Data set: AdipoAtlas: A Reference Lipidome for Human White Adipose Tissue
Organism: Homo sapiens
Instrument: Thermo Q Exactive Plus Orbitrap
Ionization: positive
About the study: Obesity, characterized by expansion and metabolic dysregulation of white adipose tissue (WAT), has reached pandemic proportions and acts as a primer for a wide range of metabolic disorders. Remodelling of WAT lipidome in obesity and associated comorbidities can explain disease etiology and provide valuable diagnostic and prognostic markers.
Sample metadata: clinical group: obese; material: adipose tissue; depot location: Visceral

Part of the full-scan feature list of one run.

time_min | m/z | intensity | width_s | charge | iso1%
1.40 | 958.690 | 3.6e5 | 13 | - | -
1.40 | 214.095 | 3.5e5 | 10 | - | -
1.41 | 918.695 | 1.4e6 | 13 | 1 | 60
1.41 | 448.821 | 1.2e6 | 13 | - | -
1.41 | 946.726 | 1.2e6 | 13 | 1 | 57
1.41 | 944.708 | 8.1e5 | 14 | 1 | 59
1.41 | 792.554 | 7.8e5 | 16 | - | -
1.41 | 264.181 | 7.0e5 | 5 | - | -
1.41 | 963.724 | 5.7e5 | 13 | - | -
1.41 | 245.139 | 5.6e5 | 5 | - | -
1.41 | 722.497 | 5.4e5 | 29 | 1 | 35
1.41 | 984.705 | 4.2e5 | 11 | - | -
1.41 | 280.176 | 4.0e5 | 7 | - | -
1.41 | 758.526 | 4.0e5 | 35 | - | -
1.41 | 527.297 | 3.6e5 | 16 | - | -
1.41 | 171.102 | 3.4e5 | 4 | - | -
1.41 | 937.709 | 3.3e5 | 16 | 1 | 40
1.41 | 483.377 | 3.2e5 | 13 | - | -
1.41 | 511.372 | 3.0e5 | 7 | - | -
1.41 | 960.705 | 2.8e5 | 12 | 1 | 64
1.41 | 524.331 | 2.6e5 | 17 | - | -
1.41 | 284.222 | 2.5e5 | 4 | - | -
1.41 | 864.626 | 2.1e5 | 15 | - | -
1.42 | 526.359 | 8.3e5 | 16 | 2 | 63
1.42 | 810.564 | 3.9e5 | 15 | 1 | 54
1.42 | 437.363 | 2.4e5 | 7 | - | -
1.43 | 274.274 | 1.3e6 | 11 | 1 | 20
1.43 | 540.375 | 3.9e5 | 17 | - | -
1.43 | 736.513 | 3.8e5 | 24 | 2 | 86
1.44 | 371.228 | 1.3e6 | 11 | 1 | 20
1.44 | 323.181 | 6.0e5 | 15 | - | -
1.44 | 409.184 | 4.4e5 | 12 | - | -
1.44 | 498.364 | 3.7e5 | 11 | 2 | 46
1.44 | 208.119 | 2.2e5 | 20 | - | -
1.44 | 247.167 | 1.9e5 | 9 | - | -
1.45 | 151.098 | 2.1e6 | 5 | - | -
1.45 | 165.114 | 2.0e6 | 5 | - | -
1.45 | 393.209 | 1.6e6 | 11 | 1 | 19
1.45 | 167.129 | 1.2e6 | 12 | - | -
1.45 | 192.124 | 1.1e6 | 5 | - | -
